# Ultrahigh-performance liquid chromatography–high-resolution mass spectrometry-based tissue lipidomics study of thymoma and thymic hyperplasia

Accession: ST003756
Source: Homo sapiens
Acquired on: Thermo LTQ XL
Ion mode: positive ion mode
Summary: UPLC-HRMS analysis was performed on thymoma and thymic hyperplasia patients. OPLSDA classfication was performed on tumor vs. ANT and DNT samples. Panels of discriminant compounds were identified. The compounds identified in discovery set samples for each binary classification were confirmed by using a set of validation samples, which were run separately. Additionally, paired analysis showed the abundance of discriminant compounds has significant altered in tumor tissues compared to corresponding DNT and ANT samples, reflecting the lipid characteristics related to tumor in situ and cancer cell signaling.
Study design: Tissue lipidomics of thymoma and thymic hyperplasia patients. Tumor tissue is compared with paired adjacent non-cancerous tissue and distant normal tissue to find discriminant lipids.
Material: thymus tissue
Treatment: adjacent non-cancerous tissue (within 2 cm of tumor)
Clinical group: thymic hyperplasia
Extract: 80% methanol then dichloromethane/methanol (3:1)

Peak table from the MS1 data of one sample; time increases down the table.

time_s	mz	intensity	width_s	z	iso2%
952	338.321	5.2e3	23	-	-
952	178.037	4.7e3	31	-	-
952	480.415	3.6e3	10	-	-
952	816.737	3.3e3	5	-	-
952	430.420	3.2e3	16	-	-
952	250.972	3.0e3	45	-	-
953	383.335	6.6e3	15	-	-
953	429.424	5.7e3	22	-	-
953	429.383	4.5e3	29	-	-
953	808.715	3.9e3	7	-	-
953	618.284	3.1e3	15	-	-
954	847.677	2.2e4	11	1	18
954	921.749	7.0e3	10	-	-
954	157.134	6.4e3	12	-	-
954	906.810	3.6e3	33	1	-
954	151.035	3.5e3	9	-	-
954	939.683	3.1e3	15	-	-
954	158.117	3.0e3	16	-	-
955	752.674	2.4e4	10	1	-
955	174.128	6.6e3	36	-	-
955	868.700	5.2e3	4	-	-
955	444.423	4.4e3	41	-	-
955	426.321	3.6e3	11	-	-
955	429.343	3.1e3	6	-	-
955	300.202	2.9e3	16	-	-
956	286.238	3.7e3	22	-	-
957	972.799	6.7e3	16	-	-
957	102.131	3.8e3	27	-	-
957	223.692	3.2e3	4	-	-
958	889.667	3.6e4	12	1	-
958	102.533	2.8e4	8	-	-
958	994.328	1.7e4	13	-	-
958	908.746	1.4e4	18	1	32
958	102.645	1.4e4	4	-	-
958	198.278	1.2e4	3	-	-
958	200.152	9.3e3	62	-	-
958	897.750	6.0e3	11	-	-
958	998.329	5.9e3	9	-	-
958	726.659	4.9e3	23	-	-
958	209.154	4.0e3	18	-	-
958	938.778	3.7e3	11	-	-
958	937.777	3.5e3	8	-	-
958	198.361	2.9e3	14	-	-
958	873.694	3.6e4	12	1	21
958	995.329	1.9e4	12	-	-
958	944.768	1.8e4	9	1	-
958	198.280	1.5e4	11	-	-
958	802.764	7.2e3	14	1	-
958	936.797	5.0e3	10	-	-
958	664.453	3.5e3	10	-	-
958	198.198	3.2e3	14	-	-
959	189.097	2.2e4	72	-	-
959	868.782	7.9e3	13	1	-
959	457.399	7.0e3	67	-	-
959	1129.317	6.6e3	5	-	-
959	868.705	6.2e3	12	-	-
959	384.378	5.2e3	18	-	-
959	429.373	5.0e3	19	-	-
959	384.316	4.9e3	24	-	-
959	125.070	4.4e3	17	-	-
959	151.061	3.7e3	21	-	-
959	936.772	3.5e3	12	-	-
959	186.149	3.4e3	7	-	-
959	453.386	3.2e3	15	-	-
959	488.394	3.1e3	14	-	-
959	859.756	3.1e3	8	-	-
960	804.706	1.2e4	16	1	-
960	895.792	7.1e3	12	-	-
960	868.780	6.8e3	28	1	-
960	152.071	5.0e3	36	-	-
960	884.776	4.8e3	12	-	-
960	460.268	4.5e3	69	-	-
960	138.091	4.2e3	24	-	-
960	1128.315	3.9e3	8	-	-
960	283.019	3.0e3	23	-	-
961	894.810	3.7e4	14	1	-
961	384.357	2.5e4	71	-	-
961	429.415	1.4e4	15	-	-
961	996.327	1.3e4	14	1	-
961	429.392	1.2e4	8	-	-
961	948.805	1.2e4	6	-	-
961	896.791	1.1e4	5	-	-
961	868.791	7.0e3	5	1	-
961	900.765	3.5e3	8	-	-
962	384.336	2.2e4	11	-	-
962	778.690	2.1e4	17	1	-
962	485.466	1.8e4	66	-	-
962	922.839	1.6e4	9	1	-
962	856.738	1.5e4	16	1	-
962	948.858	1.3e4	9	1	31
962	830.722	1.3e4	14	1	-
962	429.435	4.7e3	27	-	-
962	847.823	3.9e3	8	-	-
962	362.151	3.3e3	11	-	-
962	782.724	3.0e3	5	-	-
963	922.842	1.2e4	12	1	-
963	200.146	8.0e3	10	-	-
963	227.164	7.2e3	28	-	-
963	256.176	4.3e3	45	-	-
964	771.646	1.4e4	8	1	-
964	787.619	9.3e3	8	1	-
964	339.335	6.6e3	17	-	-
964	837.738	4.5e3	11	-	-
964	279.094	3.1e3	16	-	-
965	740.675	4.4e4	9	1	9
965	882.751	1.6e4	12	1	-
965	200.148	1.0e4	7	-	-
965	338.335	8.0e3	12	-	-
965	429.375	4.4e3	6	-	-
965	197.027	3.6e3	65	-	-
965	110.060	2.9e3	4	-	-
966	161.071	4.6e3	33	-	-
966	764.572	3.9e3	33	-	-
966	241.517	3.5e3	15	-	-
967	823.678	3.7e4	8	1	-
967	839.652	2.5e4	8	1	14
967	797.662	1.9e4	9	1	17
967	813.636	1.3e4	8	1	-
967	836.732	7.9e3	12	-	-
967	925.724	7.8e3	8	-	-
967	287.074	6.4e3	108	-	-
967	1185.035	5.1e3	9	1	-
967	119.089	4.8e3	73	-	-
967	675.675	4.5e3	32	-	-
967	618.277	4.1e3	15	-	-
967	124.039	3.2e3	10	-	-
967	344.228	3.1e3	11	-	-
968	941.697	1.0e4	6	1	-
968	950.804	6.3e3	9	-	-
968	116.081	4.5e3	48	-	-
968	480.415	4.0e3	14	-	-
968	102.309	3.9e3	12	-	-
968	315.450	3.8e3	15	-	-
969	865.667	3.5e4	12	1	-
969	318.943	4.8e3	6	-	-
969	387.356	4.3e3	22	-	-
969	783.726	3.6e3	7	-	-
969	151.096	3.0e3	23	-	-
970	844.703	1.5e4	8	1	-
970	844.789	1.3e4	12	-	-
970	471.451	4.5e3	21	-	-
970	926.725	4.5e3	10	-	-
971	200.153	8.4e3	13	-	-
971	284.295	4.6e3	44	-	-
971	887.787	3.6e3	8	-	-
971	166.086	3.6e3	10	-	-
971	109.075	3.4e3	16	-	-
972	821.726	9.7e3	13	-	-
972	755.694	6.7e3	17	-	-
972	912.775	5.6e3	11	-	-
972	211.188	4.2e3	10	-	-
972	426.321	4.0e3	23	-	-
972	178.159	3.4e3	24	-	-
973	871.788	2.1e4	8	-	-
973	901.793	1.7e4	12	1	-
973	897.730	1.3e4	4	-	-
973	848.771	1.2e4	8	-	-
973	940.793	9.1e3	10	1	-
973	845.716	6.2e3	12	-	-
973	924.840	4.9e3	14	-	-
973	283.451	3.9e3	17	-	-
973	505.435	3.1e3	9	-	-
974	1069.347	1.4e4	9	1	68
974	200.151	1.4e4	9	-	-
974	1068.346	1.2e4	11	-	-
974	217.692	7.9e3	10	-	-
974	224.196	7.4e3	11	-	-
974	217.943	6.0e3	8	-	-
974	844.814	5.5e3	6	-	-
974	339.338	5.4e3	16	-	-
974	853.728	5.4e3	18	-	-
974	283.283	5.2e3	41	-	-
974	915.782	5.2e3	13	-	-
974	224.446	4.6e3	9	-	-
974	172.064	4.5e3	76	-	-
974	827.712	4.4e3	8	-	-
974	1068.841	4.4e3	5	-	-
974	389.396	4.3e3	11	-	-
974	151.035	3.9e3	13	-	-
974	755.742	3.5e3	6	-	-
974	524.821	3.3e3	5	-	-
975	102.757	4.7e4	12	-	-
975	946.784	4.6e4	15	1	18
975	102.869	2.2e4	7	-	-
975	897.806	1.7e4	8	-	-
975	938.789	9.4e3	9	-	-
975	938.815	8.7e3	9	-	-
975	952.832	8.5e3	9	-	-
975	768.687	8.1e3	9	-	-
975	724.718	4.1e3	9	-	-
975	1041.820	4.0e3	8	-	-
975	776.749	3.7e3	6	-	-
976	870.722	2.7e4	9	1	-
976	896.730	2.4e4	7	1	-
976	754.691	1.9e4	15	-	-
976	176.107	4.7e3	77	-	-
976	926.776	4.5e3	7	-	-
976	954.846	4.3e3	10	-	-
976	123.091	4.0e3	27	-	-
976	471.414	3.5e3	9	-	-
976	197.027	3.0e3	12	-	-
977	804.780	1.5e4	6	-	-
977	200.155	1.4e4	7	-	-
977	974.815	1.2e4	12	1	-
977	980.864	4.5e3	7	-	-
977	614.571	3.8e3	19	-	-
978	200.157	1.1e4	5	-	-
978	870.702	7.9e3	5	-	-
978	764.573	4.6e3	6	-	-
978	119.089	3.5e3	7	-	-
978	200.165	3.1e3	10	-	-
978	131.118	3.1e3	8	-	-
979	429.345	6.6e3	15	-	-
979	664.456	3.8e3	11	-	-
979	849.837	3.7e3	6	-	-
979	913.802	9.5e3	10	-	-
979	1067.838	4.4e3	9	-	-
980	832.739	4.5e4	19	1	11
980	871.720	6.2e3	5	-	-
980	805.784	5.7e3	9	-	-
981	100.112	4.5e3	5	-	-
981	969.728	4.4e3	4	-	-
981	318.943	4.0e3	10	-	-
981	434.322	3.6e3	6	-	-
981	706.708	3.0e3	5	-	-
982	102.534	3.1e4	7	-	-
982	943.713	1.4e4	6	1	34
982	976.831	1.2e4	7	1	-
982	796.740	1.1e4	3	-	-
982	861.773	5.7e3	11	-	-
982	241.511	3.0e3	7	-	-
983	102.645	1.4e4	5	-	-
983	927.740	1.4e4	7	1	-
983	116.081	4.4e3	12	-	-
983	811.680	3.3e3	8	-	-
984	423.306	4.9e3	14	-	-
984	334.112	4.1e3	10	-	-
985	200.149	1.6e4	7	-	-
985	799.679	1.3e4	7	1	-
985	815.652	8.2e3	6	1	-
985	338.325	5.6e3	8	-	-
985	307.055	5.2e3	33	-	-
985	172.153	3.5e3	11	-	-
986	825.694	4.1e4	9	1	15
986	841.667	2.1e4	8	1	21
986	384.364	1.2e4	9	-	-
986	800.592	8.7e3	9	-	-
986	1187.052	8.0e3	10	1	-
986	922.837	5.9e3	11	-	-
986	413.381	4.8e3	32	-	-
986	886.770	4.7e3	6	-	-
986	138.091	4.3e3	9	-	-
986	265.144	4.1e3	22	-	-
986	151.035	3.7e3	9	-	-
987	384.360	2.8e4	10	1	-
987	384.338	2.5e4	9	1	-
987	1143.366	1.2e4	7	1	52
987	1142.368	9.9e3	7	-	-
987	244.191	8.9e3	32	-	-
987	384.380	6.1e3	22	-	-
987	301.126	5.9e3	56	-	-
987	460.268	4.7e3	12	-	-
988	872.720	3.9e4	8	1	22
988	823.745	3.4e4	10	-	-
988	211.692	1.1e4	9	-	-
988	137.045	8.8e3	16	-	-
988	211.943	5.9e3	5	-	-
988	572.441	5.3e3	7	-	-
989	872.707	2.5e4	11	1	-
989	850.761	8.8e3	6	-	-
989	1146.366	7.5e3	6	-	-
989	267.982	7.1e3	18	-	-
989	385.359	7.0e3	7	-	-
989	178.037	3.9e3	12	-	-
990	898.729	3.0e4	10	1	-
990	846.805	3.0e4	10	1	-
990	898.855	2.3e4	6	1	40
990	200.153	2.0e4	6	-	-
990	898.875	2.0e4	7	1	45
990	820.787	1.3e4	8	-	-
990	218.446	1.1e4	12	-	-
990	911.788	1.1e4	13	-	-
990	956.862	9.7e3	10	-	-
990	910.783	9.7e3	17	-	-
990	846.890	9.7e3	7	-	-
990	432.237	9.1e3	13	-	-
990	401.374	7.8e3	19	-	-
990	846.630	7.3e3	6	-	-
990	198.365	6.9e3	19	-	-
990	139.123	5.9e3	10	-	-
990	895.814	4.7e3	13	-	-
991	903.808	2.9e4	13	-	-
991	384.336	2.5e4	30	-	-
991	874.752	2.2e4	12	-	-
991	218.196	2.0e4	11	2	-
991	224.699	1.6e4	9	-	-
991	338.334	1.5e4	9	-	-
991	966.048	1.0e4	12	-	-
991	950.796	1.0e4	8	-	-
991	338.320	9.1e3	8	-	-
991	157.133	8.6e3	6	-	-
991	429.390	8.2e3	14	-	-
991	102.129	7.6e3	7	-	-
991	846.878	6.8e3	9	-	-
991	1111.668	5.2e3	5	-	-
991	968.827	4.9e3	8	-	-
991	601.491	4.3e3	7	-	-
992	873.691	2.3e4	4	-	-
992	103.093	2.2e4	9	-	-
992	338.330	2.0e4	15	1	-
992	429.355	1.4e4	17	-	-
992	914.789	1.3e4	6	-	-
992	940.830	1.2e4	14	-	-
992	384.325	1.1e4	15	-	-
992	800.614	1.0e4	14	-	-
992	881.753	9.1e3	8	-	-
992	473.394	8.6e3	43	-	-
992	1043.836	8.3e3	14	1	-
992	224.950	8.2e3	10	-	-
992	360.362	7.5e3	38	-	-
992	315.447	6.1e3	17	-	-
992	1069.854	5.6e3	11	-	-
992	453.388	5.4e3	26	-	-
992	793.131	5.3e3	26	-	-
992	429.340	5.0e3	10	-	-
992	328.285	4.0e3	12	-	-
992	929.821	1.6e4	12	-	-
992	273.494	1.4e4	10	-	-
992	846.848	1.2e4	10	-	-
992	856.742	6.0e3	15	-	-
992	524.823	4.8e3	15	-	-
992	384.309	4.6e3	7	-	-
993	872.672	1.7e4	11	-	-
993	429.366	1.5e4	6	-	-
993	872.652	1.1e4	12	1	-
993	902.786	1.1e4	5	-	-
993	942.810	1.0e4	12	1	-
993	894.811	8.9e3	13	-	-
993	299.306	7.6e3	20	-	-
993	174.128	7.5e3	5	-	-
993	256.264	6.2e3	19	-	-
993	241.517	5.1e3	5	-	-
994	898.845	1.9e4	6	-	-
994	915.829	9.8e3	6	-	-
994	175.163	9.4e3	16	-	-
994	480.414	5.2e3	8	-	-
995	848.787	1.7e4	7	-	-
995	872.694	1.5e4	7	-	-
995	384.369	9.4e3	49	-	-
995	977.832	6.5e3	14	-	-
995	121.125	6.1e3	19	-	-
995	195.123	5.9e3	10	-	-
995	944.824	5.1e3	9	-	-
995	100.112	4.3e3	9	-	-
996	444.398	1.1e4	17	-	-
996	820.714	8.3e3	6	-	-
996	839.712	5.3e3	7	-	-
996	300.201	2.9e3	6	-	-
997	915.818	2.3e4	8	1	-
997	116.107	7.3e3	6	-	-
997	966.039	7.2e3	4	-	-
997	334.112	6.9e3	15	-	-
997	380.315	5.7e3	24	-	-
997	152.070	5.2e3	9	-	-
997	891.739	4.5e3	5	-	-
997	434.323	3.5e3	7	-	-
998	200.158	1.5e4	4	-	-
998	881.701	5.6e3	5	-	-
998	865.727	5.3e3	5	-	-
998	176.107	4.5e3	6	-	-
998	444.423	3.4e3	7	-	-
999	102.757	4.4e4	7	-	-
999	102.869	2.3e4	5	-	-
999	912.799	2.1e4	13	1	-
999	929.756	1.4e4	7	1	-
999	978.847	1.2e4	6	1	-
999	393.290	6.2e3	5	-	-
999	437.345	5.6e3	6	-	-
999	486.470	4.1e3	4	-	-
1000	914.815	3.0e4	14	-	-
1000	862.787	2.5e4	10	-	-
1000	945.728	1.2e4	7	1	-
1000	227.164	6.6e3	11	-	-
1000	784.728	6.0e3	13	-	-
1000	275.212	5.6e3	6	-	-
1001	141.113	8.3e3	6	-	-
1001	457.399	4.7e3	8	-	-
1001	103.112	4.4e3	8	-	-
1001	117.102	3.1e3	6	-	-
1002	429.362	8.1e3	7	-	-
1002	279.094	4.1e3	8	-	-
1004	926.793	1.8e4	11	-	-
1004	848.840	1.4e4	11	-	-
1004	901.757	2.6e4	5	-	-
1004	827.710	2.2e4	14	-	-
1004	874.670	2.1e4	9	-	-
1004	385.339	9.6e3	16	-	-
1004	212.446	7.1e3	11	-	-
1005	901.848	4.0e4	8	-	-
1005	849.806	3.8e4	7	1	-
